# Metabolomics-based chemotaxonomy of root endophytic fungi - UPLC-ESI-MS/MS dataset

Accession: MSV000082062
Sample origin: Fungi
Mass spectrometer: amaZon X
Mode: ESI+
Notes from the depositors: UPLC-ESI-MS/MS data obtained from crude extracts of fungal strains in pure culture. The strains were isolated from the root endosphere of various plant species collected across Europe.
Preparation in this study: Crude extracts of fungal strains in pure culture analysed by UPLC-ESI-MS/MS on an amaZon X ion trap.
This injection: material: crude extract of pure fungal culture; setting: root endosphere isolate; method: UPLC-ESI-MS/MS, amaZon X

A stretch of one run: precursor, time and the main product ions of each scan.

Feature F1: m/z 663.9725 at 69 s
267.969:6 333.955:15 334.981:6 495.085:28 495.282:8 496.126:9 511.136:7 551.218:100 552.220:28 577.017:6 590.160:8 598.803:7 599.491:7 607.338:69 608.229:21 629.272:6 639.064:6 662.031:7

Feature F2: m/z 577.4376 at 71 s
238.959:34 256.897:70 258.959:32 294.835:29 302.023:60 302.865:50 312.115:47 319.241:32 330.932:100 334.803:38 335.959:28 343.771:46 409.897:31 457.991:45 494.834:40 512.991:83 556.933:92 558.213:52

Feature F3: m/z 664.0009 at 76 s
332.983:10 333.991:25 334.931:9 335.145:6 377.865:6 383.070:6 495.037:15 496.158:19 535.053:8 551.224:40 552.261:53 586.270:6 599.241:8 607.319:100 608.322:35 628.114:6 644.936:8 645.898:9

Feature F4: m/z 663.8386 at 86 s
314.897:10 330.156:10 334.026:23 334.939:18 379.851:14 380.897:10 413.147:9 435.960:12 467.538:10 495.152:16 496.147:22 544.690:13 551.192:100 552.163:42 570.435:9 607.328:75 608.267:22 616.991:10

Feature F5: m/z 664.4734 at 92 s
331.991:14 333.117:10 333.938:29 334.904:17 335.096:13 335.929:13 495.066:25 496.073:27 551.092:33 551.222:16 552.014:10 552.295:25 573.125:12 591.265:11 607.270:100 607.407:16 608.293:27 635.397:11

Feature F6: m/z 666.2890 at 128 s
203.866:23 311.086:91 322.053:28 335.000:46 336.003:90 336.976:24 337.914:28 357.366:27 523.304:31 552.986:38 604.303:37 608.280:100 610.316:39 636.272:36 647.102:35 647.991:28 649.334:24 664.209:25

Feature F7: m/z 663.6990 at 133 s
261.709:16 333.967:23 378.963:18 400.378:22 495.117:36 496.198:14 551.189:100 552.221:57 566.334:23 571.991:13 594.147:18 607.303:65 607.495:19 608.391:39 608.578:15 617.292:14 618.184:12 643.004:18

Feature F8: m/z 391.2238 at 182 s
118.990:16 122.996:100 131.089:5 135.107:3 141.065:2 148.864:18 158.897:18 172.897:10 202.928:16 203.991:8 283.054:7 301.174:3 304.929:22 314.928:10 321.991:20 345.878:27 346.803:4 387.772:20

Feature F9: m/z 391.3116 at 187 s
122.975:100 124.022:39 145.000:34 148.053:11 158.053:38 161.990:13 167.209:25 176.871:17 186.928:16 188.053:23 234.866:24 250.959:38 272.963:23 276.834:11 331.960:7 373.899:12 386.835:19 388.708:8

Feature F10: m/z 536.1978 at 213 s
261.084:6 295.834:6 331.834:6 339.897:10 364.046:13 366.084:6 401.887:6 402.998:7 404.052:100 404.966:21 481.030:6 489.678:9 500.178:5 516.030:12 516.991:6 517.906:24 518.153:10 518.308:10

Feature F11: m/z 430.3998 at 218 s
157.020:23 206.973:57 209.084:42 210.022:19 218.993:19 233.965:100 266.709:21 266.990:37 281.084:18 285.960:18 322.928:22 369.773:18 370.096:21 394.079:25 398.081:55 399.047:20 412.105:53 413.090:90

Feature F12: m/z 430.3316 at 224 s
126.959:21 143.959:42 161.990:25 251.022:22 262.990:19 280.910:35 310.034:73 334.115:20 336.018:29 337.928:38 375.021:18 379.929:30 384.053:29 384.949:100 409.892:59 411.997:34 412.979:77 414.021:21

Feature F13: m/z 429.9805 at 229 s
176.085:24 205.928:33 226.959:13 232.240:16 273.084:15 275.834:32 288.021:14 303.833:13 310.116:48 327.022:57 338.082:35 355.053:16 384.178:23 400.867:38 407.772:27 409.959:34 412.177:16 428.055:100

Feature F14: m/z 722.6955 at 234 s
248.967:1 382.248:3 383.264:2 396.122:3 397.109:2 414.173:40 415.217:7 416.099:1 558.196:1 576.290:100 577.295:29 578.282:5 686.180:1 703.129:2 704.453:4 705.506:1

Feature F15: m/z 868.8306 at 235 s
396.103:3 414.157:15 415.160:9 429.930:4 443.035:7 443.885:14 444.953:21 445.954:17 446.975:7 447.912:7 576.298:11 722.411:100 723.309:20 723.494:19 724.383:18 739.529:4 847.893:4 858.178:3

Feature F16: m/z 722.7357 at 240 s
396.058:3 414.132:28 415.126:15 542.901:5 556.991:3 574.284:5 575.317:4 576.271:100 577.323:36 578.234:6 601.046:2 602.866:2 610.180:3 675.022:2 686.028:3 701.976:2 703.087:4 720.362:21

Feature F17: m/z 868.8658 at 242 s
396.184:4 414.158:18 415.139:5 416.096:2 516.899:2 576.424:2 686.147:2 720.390:2 721.492:2 722.418:100 723.391:38 724.484:15 777.043:2 834.204:2 848.964:3 849.295:2 850.454:4 866.451:14

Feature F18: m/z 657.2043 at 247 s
361.972:1 458.056:2 486.000:15 486.982:7 504.052:10 505.040:2 621.121:13 622.138:8 638.175:2 639.148:100 640.124:27

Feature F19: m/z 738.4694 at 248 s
377.961:5 419.031:6 454.013:5 526.022:5 570.993:5 590.047:5 592.312:8 665.196:4 674.303:4 679.358:10 699.210:5 700.044:6 718.329:18 719.058:5 719.431:4 720.354:100 721.442:35 736.404:8

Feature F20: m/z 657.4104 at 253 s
408.913:1 477.016:1 485.978:8 486.963:7 493.003:1 493.846:2 504.022:5 561.980:1 609.198:2 621.139:13 622.122:7 637.131:5 637.952:2 638.221:2 639.145:100 640.137:37

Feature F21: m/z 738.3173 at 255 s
368.181:3 374.099:4 376.866:3 429.137:3 467.700:3 522.054:3 575.240:3 590.263:5 592.173:4 665.772:3 701.277:5 702.113:3 708.346:7 710.186:3 718.399:46 719.401:19 720.396:100 721.398:32

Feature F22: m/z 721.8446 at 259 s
361.136:3 394.159:6 396.173:5 412.140:41 413.101:11 414.123:16 415.143:3 440.017:3 558.130:6 558.297:4 574.272:100 575.265:41 576.284:53 577.294:12 702.340:3 703.205:4 704.405:95 705.406:35

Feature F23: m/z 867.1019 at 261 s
394.186:4 396.201:2 412.133:33 413.151:8 414.191:3 574.342:4 575.288:3 704.415:4 720.410:100 721.369:47 722.422:25 723.402:2 848.429:1 850.484:41 851.462:1 864.510:1

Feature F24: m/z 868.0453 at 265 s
396.203:3 412.106:3 413.152:1 414.128:5 574.230:1 704.348:4 705.438:2 720.409:11 720.611:2 721.422:8 722.454:24 723.416:11 850.501:100 851.479:46 866.438:10

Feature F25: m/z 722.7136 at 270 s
394.151:1 396.216:2 398.220:1 412.138:3 413.221:1 414.087:2 558.236:5 559.268:2 560.262:2 574.289:4 575.180:1 576.322:12 577.269:2 702.457:2 704.439:100 705.405:42 706.391:25 720.366:13

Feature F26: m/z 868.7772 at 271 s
396.134:3 413.163:3 414.251:3 704.399:5 705.376:4 706.268:2 706.462:2 707.431:2 720.387:9 721.397:7 722.430:15 723.482:6 724.370:2 848.235:2 850.509:100 851.500:49 852.500:43 866.488:33

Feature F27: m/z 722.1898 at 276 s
394.166:8 396.187:2 412.136:19 413.165:7 414.179:41 415.183:7 558.187:3 574.320:41 575.328:21 576.295:100 577.286:28 701.341:9 702.391:12 703.338:5 704.392:91 705.394:44 716.295:5 720.394:59

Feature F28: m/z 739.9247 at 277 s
414.219:6 415.173:2 430.133:5 431.204:2 432.170:38 433.177:8 592.365:7 593.371:3 594.332:100 595.293:35 719.557:1 720.386:12 721.328:5 722.418:4 734.489:2 736.380:11 737.333:4 738.392:9

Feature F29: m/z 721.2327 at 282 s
251.067:1 267.102:1 380.083:7 381.112:3 394.129:13 395.183:5 396.175:8 397.052:1 412.128:41 413.151:10 414.161:10 415.113:1 454.429:1 574.283:100 575.299:37 576.279:39 577.303:6 704.401:55

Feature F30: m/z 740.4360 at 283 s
251.070:5 412.180:4 414.136:4 430.239:5 432.120:44 433.093:6 592.272:12 593.246:5 594.309:100 595.331:41 596.296:5 691.961:4 720.361:37 721.277:11 721.491:4 722.309:6 723.413:5 738.390:19

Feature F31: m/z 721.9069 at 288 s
380.117:1 394.106:2 396.130:4 397.184:2 398.179:3 412.135:7 413.165:3 414.156:32 415.174:6 442.206:1 574.283:9 575.330:5 576.298:100 577.282:34 704.437:9 705.398:4 720.396:8

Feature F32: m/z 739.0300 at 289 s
368.146:12 369.122:11 380.203:22 382.138:12 396.133:54 397.131:48 412.125:100 413.189:32 414.140:43 415.140:11 430.115:23 442.133:12 558.262:25 592.277:37 593.323:20 594.253:13 720.377:49 721.425:32

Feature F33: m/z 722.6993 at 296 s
378.124:18 380.137:13 381.185:3 382.119:3 396.169:16 397.138:3 398.154:29 399.145:9 412.150:3 414.164:41 415.202:7 416.185:10 576.281:100 577.300:40 578.319:43 704.388:26 705.377:12 720.320:8

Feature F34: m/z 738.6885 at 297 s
382.123:7 396.193:10 397.170:7 412.140:17 414.204:7 430.167:57 431.164:13 590.380:7 592.337:100 593.261:35 594.279:7 692.426:13 693.413:8 706.375:20 707.440:11 720.423:37 721.439:17 736.413:22

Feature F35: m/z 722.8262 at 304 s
378.145:12 379.140:4 396.169:13 398.199:14 412.114:4 414.161:58 415.176:20 558.284:4 560.289:13 561.317:4 574.307:7 576.265:100 577.260:32 578.309:16 704.385:50 705.377:27 706.330:5 720.419:13

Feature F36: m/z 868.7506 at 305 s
380.206:30 381.193:10 398.185:18 414.161:9 560.326:39 561.292:14 704.489:11 706.454:100 707.440:49 708.435:11 720.407:24 721.428:20 722.455:54 723.443:15 724.388:12 850.516:46 851.492:28 866.481:81

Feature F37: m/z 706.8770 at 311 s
366.143:4 380.186:7 381.139:1 398.161:33 399.211:9 560.284:100 561.266:39 562.255:5

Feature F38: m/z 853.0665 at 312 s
380.203:3 382.152:1 398.178:25 399.150:5 560.308:3 561.271:2 706.469:100 707.397:39 708.439:12

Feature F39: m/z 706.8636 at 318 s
380.197:5 381.176:1 398.171:45 399.157:10 400.269:1 558.318:3 560.314:100 561.291:40 562.284:10 704.413:7

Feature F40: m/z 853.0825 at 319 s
366.158:1 380.165:2 398.171:22 399.194:7 400.198:2 560.346:4 561.272:1 706.450:100 707.406:41 708.425:11

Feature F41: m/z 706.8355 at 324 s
366.229:1 380.139:5 381.158:2 398.183:35 399.146:12 400.043:1 560.294:100 561.267:39 562.297:7

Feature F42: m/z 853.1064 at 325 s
380.162:6 398.178:22 399.196:6 560.287:4 561.283:1 704.458:1 705.464:2 706.431:100 707.396:49 708.420:11 850.489:5

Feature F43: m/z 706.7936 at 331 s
366.231:1 367.177:2 380.188:5 381.161:3 398.194:33 399.192:7 440.243:1 528.281:1 558.303:3 560.300:100 561.276:33 562.267:6 704.358:5

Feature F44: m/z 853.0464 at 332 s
366.158:1 380.214:3 381.201:1 398.207:21 399.229:6 560.353:5 561.341:2 706.468:100 707.392:48 708.422:10 764.362:2 832.497:1 850.469:4

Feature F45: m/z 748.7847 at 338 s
380.179:9 398.162:38 399.110:6 426.143:18 427.195:12 440.129:5 542.319:7 560.308:100 561.276:39 562.297:11 588.309:84 589.279:26 602.350:23 603.422:7 618.316:13 688.383:65 689.390:19 690.304:5

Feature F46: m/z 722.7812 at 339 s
394.210:2 412.238:12 413.214:5 414.171:1 574.340:27 575.332:21 576.322:7 577.285:1 704.434:6 705.412:3 720.416:100

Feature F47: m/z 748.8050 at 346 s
380.151:22 381.204:8 398.189:78 399.238:10 426.168:12 440.229:9 560.288:84 561.285:24 588.320:61 589.332:14 602.334:100 603.338:35 604.324:8 628.358:11 688.360:73 689.416:25 732.467:34 746.359:8

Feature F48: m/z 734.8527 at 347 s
372.085:3 380.060:6 381.098:3 382.129:4 398.165:5 424.026:3 440.173:6 526.096:3 586.182:5 588.318:100 589.298:44 590.378:5 628.341:2 688.403:14 689.446:4 702.334:2 704.329:4 715.905:3

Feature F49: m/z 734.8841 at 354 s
380.080:19 404.970:13 408.068:10 456.060:9 588.252:100 589.282:77 590.261:16 673.300:10 675.243:11 688.314:30 689.159:12 698.283:10 704.492:10 714.306:14 715.303:24 716.209:14 717.157:17 718.279:12

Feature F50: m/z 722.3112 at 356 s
213.073:27 237.009:16 269.100:17 379.128:39 380.163:42 395.080:17 397.114:79 413.065:27 415.117:91 574.407:23 575.182:20 576.299:29 577.263:43 702.256:22 703.339:33 704.382:100 705.371:61 720.370:65

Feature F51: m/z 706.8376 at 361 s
366.208:2 367.154:2 380.094:2 381.209:2 398.158:33 399.122:5 560.295:100 561.252:34 562.240:6 704.451:1

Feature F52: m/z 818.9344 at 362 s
380.141:1 398.150:4 426.212:3 560.314:31 561.330:16 562.345:3 588.331:3 589.313:2 618.369:3 630.401:4 631.309:2 704.428:100 705.404:42 706.384:34 707.400:11 708.358:3 774.504:2 816.435:2

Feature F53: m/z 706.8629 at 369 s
367.110:1 367.283:1 380.140:5 398.146:32 399.142:11 400.110:1 560.277:100 561.272:38 562.302:7

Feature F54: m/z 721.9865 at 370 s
210.937:19 231.045:11 237.088:11 251.024:30 261.022:10 279.119:13 282.147:11 297.004:10 377.100:29 395.084:45 397.106:14 413.093:19 415.068:22 461.140:10 575.264:22 703.347:100 704.417:37 705.270:14

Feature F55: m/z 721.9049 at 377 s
248.992:14 251.020:16 268.988:20 377.067:23 388.964:14 395.164:26 397.075:15 415.037:14 490.453:14 543.616:14 574.359:24 575.331:13 577.287:16 581.953:19 662.312:13 702.138:16 703.346:100 704.354:76

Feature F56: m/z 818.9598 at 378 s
380.180:2 398.182:4 399.243:1 426.155:1 558.345:2 560.313:15 561.347:6 618.316:2 630.276:1 672.460:4 673.447:2 704.456:100 705.379:43 706.413:25 707.376:6 774.542:3 816.496:1

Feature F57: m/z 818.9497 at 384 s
380.197:3 381.188:2 398.197:5 399.201:1 426.137:2 427.212:1 558.272:6 559.340:4 560.294:5 561.345:2 672.423:9 673.467:6 704.424:100 705.360:41 706.429:17 774.510:6 775.571:4 816.541:2

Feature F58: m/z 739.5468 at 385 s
253.109:27 271.062:13 413.086:16 429.138:15 430.111:8 431.115:23 433.030:7 490.095:10 575.103:6 575.318:6 579.161:15 591.333:11 593.248:21 594.332:13 663.254:21 719.301:9 721.309:100 722.316:26

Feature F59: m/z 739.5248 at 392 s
225.000:20 253.011:43 271.066:52 377.049:11 395.032:17 410.996:16 413.119:35 429.033:11 431.100:29 432.998:15 575.262:20 577.123:11 579.230:29 593.276:36 719.274:30 720.314:16 721.344:100 722.397:23

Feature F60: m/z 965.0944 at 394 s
380.164:2 381.223:2 426.157:2 704.455:12 705.383:5 706.426:5 707.331:3 818.556:18 819.581:7 820.562:3 850.524:100 851.468:49 852.472:22 853.433:3 920.617:11 921.529:2 934.635:5 935.778:2

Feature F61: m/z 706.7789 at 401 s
366.233:1 380.170:6 398.164:29 399.174:8 400.090:1 426.167:1 525.205:2 560.271:100 561.295:37 562.295:6 577.063:1 645.355:1 687.310:2 689.352:2

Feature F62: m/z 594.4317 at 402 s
253.018:16 254.136:4 271.087:17 395.086:3 396.080:9 397.102:5 413.062:3 414.176:7 433.042:34 434.033:9 517.115:10 518.182:5 541.048:3 558.278:10 574.271:6 575.200:100 576.253:63 577.270:17

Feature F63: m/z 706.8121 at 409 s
253.030:1 366.153:2 380.191:7 381.137:1 398.172:29 399.166:7 426.186:2 560.276:100 561.266:37 562.356:4 659.168:2 662.264:1 668.012:1 669.095:1 671.407:1 686.121:2 687.322:2 688.186:2

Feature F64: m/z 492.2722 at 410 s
207.038:9 259.064:9 294.085:15 295.128:9 312.130:23 319.000:49 320.025:7 329.056:33 347.006:16 348.030:6 365.011:28 447.067:6 455.108:11 456.161:40 472.192:9 473.045:52 474.158:100 475.113:16

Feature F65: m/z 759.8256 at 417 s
361.099:11 379.194:33 380.085:16 387.080:11 477.166:12 511.118:14 609.268:12 627.334:30 645.357:100 646.401:37 668.991:10 676.877:14 697.094:15 713.307:11 739.306:19 740.173:20 741.261:36 742.319:23

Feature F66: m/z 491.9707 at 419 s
288.923:13 293.051:28 294.113:15 311.040:33 318.991:45 320.071:14 329.024:60 347.011:100 347.854:14 364.995:25 399.965:26 445.100:19 454.084:29 455.121:24 456.095:22 472.234:14 473.023:82 474.146:33

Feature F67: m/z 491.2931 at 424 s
283.035:26 311.102:81 319.096:45 329.014:78 346.967:26 361.866:21 364.927:30 453.070:28 454.188:26 455.210:46 456.143:41 457.011:40 459.097:48 461.036:25 471.146:48 472.146:78 473.094:100 474.108:87

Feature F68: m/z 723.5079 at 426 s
336.003:11 359.047:10 367.000:31 395.011:14 397.123:10 413.151:16 452.209:12 505.047:12 531.159:100 532.167:10 591.304:13 662.210:15 672.584:11 703.362:60 704.153:12 704.453:17 705.339:29 706.276:26

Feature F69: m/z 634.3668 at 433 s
300.975:21 369.928:29 393.148:22 441.004:23 450.983:22 454.149:25 455.134:36 489.016:24 580.210:25 587.180:24 589.151:26 596.091:38 598.348:36 603.130:21 614.295:70 615.408:69 616.282:100 617.203:33

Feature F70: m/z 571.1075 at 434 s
227.063:23 263.015:18 266.946:24 298.918:18 363.071:35 391.067:27 401.147:30 406.782:20 407.042:59 408.122:20 409.118:100 410.130:19 479.960:22 528.115:22 533.198:25 551.100:67 552.120:58 552.414:35

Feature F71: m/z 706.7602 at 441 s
308.803:2 380.241:4 398.148:35 399.170:9 435.146:3 436.135:4 437.977:3 560.268:100 561.290:26 562.280:7 615.317:3 616.287:2 659.460:2 686.218:6 687.283:4 688.151:3 689.140:2 704.253:2

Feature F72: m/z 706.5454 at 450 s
380.149:5 398.160:43 399.183:9 409.085:3 414.053:3 471.084:3 513.176:3 560.311:100 561.297:40 562.288:8 668.305:3 670.268:3 686.230:7 686.455:3 687.369:3 688.360:4 689.335:3 690.343:3

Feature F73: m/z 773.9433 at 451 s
289.021:8 379.034:8 449.019:10 477.116:9 501.147:7 546.313:11 627.325:9 628.183:7 659.405:100 660.389:21 705.991:10 738.202:7 753.363:9 754.156:7 754.430:8 755.313:13 756.332:18 761.397:9

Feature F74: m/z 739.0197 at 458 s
245.130:12 267.029:14 377.086:29 395.098:56 411.068:24 413.064:10 429.054:47 430.032:13 577.169:11 591.233:44 592.144:12 692.360:13 701.453:16 703.346:100 719.180:11 720.461:29 721.346:62 722.327:13
